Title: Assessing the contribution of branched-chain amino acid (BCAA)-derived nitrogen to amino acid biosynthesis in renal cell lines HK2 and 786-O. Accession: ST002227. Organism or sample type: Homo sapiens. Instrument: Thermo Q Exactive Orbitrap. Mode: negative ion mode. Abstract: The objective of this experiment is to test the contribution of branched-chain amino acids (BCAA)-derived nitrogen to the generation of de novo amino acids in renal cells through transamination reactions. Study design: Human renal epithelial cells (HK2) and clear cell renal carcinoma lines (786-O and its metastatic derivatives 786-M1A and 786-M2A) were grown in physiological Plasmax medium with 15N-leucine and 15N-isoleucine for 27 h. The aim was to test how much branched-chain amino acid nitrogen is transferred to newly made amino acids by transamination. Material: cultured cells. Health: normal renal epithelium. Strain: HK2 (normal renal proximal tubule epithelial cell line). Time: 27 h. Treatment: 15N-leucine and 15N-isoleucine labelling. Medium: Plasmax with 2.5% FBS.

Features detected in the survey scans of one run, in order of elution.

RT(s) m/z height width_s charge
743 194.975 1.8e5 11 -
743 195.950 1.8e5 28 -
743 238.910 1.6e5 100 -
743 432.855 1.6e5 43 -
743 631.796 1.1e5 5 -
743 315.879 1.0e5 15 -
743 176.961 9.6e4 9 -
743 194.966 6.9e4 19 -
743 335.100 6.2e4 31 -
744 272.923 1.0e5 20 -
744 256.916 9.0e4 20 -
744 364.943 7.6e4 14 -
745 266.967 6.1e5 19 -
745 171.138 5.8e5 618 -
745 129.092 5.3e5 161 -
745 96.979 4.8e5 8 -
745 427.018 2.5e5 31 -
745 221.181 2.0e5 399 -
745 96.986 9.8e4 8 -
745 338.988 9.8e4 11 -
745 514.821 9.1e4 19 -
745 414.885 8.0e4 20 -
745 392.904 7.2e4 26 -
745 97.047 6.9e4 15 -
745 323.028 6.8e4 9 -
747 294.871 1.5e5 45 -
747 98.966 1.4e5 74 -
747 135.081 1.3e5 169 -
747 96.943 1.2e5 11 -
747 142.050 9.4e4 19 -
747 363.124 9.1e4 19 -
747 223.028 8.6e4 13 -
747 133.086 7.9e4 5 -
747 588.028 7.4e4 11 -
747 403.991 7.1e4 5 -
747 404.053 5.7e4 21 -
748 402.994 5.1e5 9 -
748 282.019 4.4e5 11 2
748 685.005 2.1e5 9 -
748 289.032 1.9e5 16 -
748 387.009 8.1e4 9 -
748 216.915 7.5e4 8 -
748 624.799 7.4e4 9 -
748 266.958 6.2e4 10 -
749 121.029 7.4e5 40 -
749 138.019 7.2e5 84 -
749 297.046 2.2e5 613 -
749 249.149 2.0e5 382 -
749 728.792 1.3e5 41 -
749 176.928 1.3e5 21 -
749 663.022 1.2e5 9 -
749 241.011 9.9e4 16 -
750 175.035 5.6e5 10 -
750 115.040 2.8e5 260 -
750 587.028 2.1e5 11 -
750 116.035 1.5e5 8 -
750 176.032 1.0e5 6 -
750 176.950 9.6e4 15 -
750 140.976 7.2e4 5 -
752 103.999 5.2e5 20 -
752 132.030 3.8e5 13 -
752 176.928 1.8e5 34 -
752 185.154 1.3e5 26 -
752 265.147 1.1e5 39 -
752 95.976 1.0e5 53 -
752 293.927 9.0e4 11 -
752 294.905 7.9e4 26 -
752 159.066 7.2e4 11 -
752 156.948 6.1e4 25 -
752 183.081 6.0e4 10 -
753 145.123 1.5e5 404 -
753 392.857 8.6e4 28 -
753 582.808 7.5e4 14 -
753 273.012 7.3e4 11 -
753 126.030 6.5e4 11 -
753 642.789 6.2e4 25 -
753 197.898 5.4e4 29 -
754 194.956 2.1e5 10 -
754 97.959 1.6e5 29 -
754 187.900 6.9e4 14 -
754 194.911 5.9e4 18 -
755 680.786 6.3e4 9 -
757 168.981 4.1e5 15 -
757 630.817 2.8e5 51 -
757 219.163 9.9e4 63 -
757 196.928 8.3e4 26 -
757 184.001 7.7e4 11 -
757 200.942 7.2e4 15 -
757 122.967 7.1e4 6 -
757 113.035 5.5e4 10 -
758 98.955 7.5e5 24 -
758 96.956 1.9e5 6 -
758 200.985 1.2e5 52 -
758 574.795 7.6e4 10 -
758 96.949 6.5e4 6 -
758 362.049 5.4e4 6 -
758 253.923 5.4e4 9 -
758 167.057 5.3e4 18 -
758 118.051 5.3e4 18 -
758 589.810 5.2e4 10 -
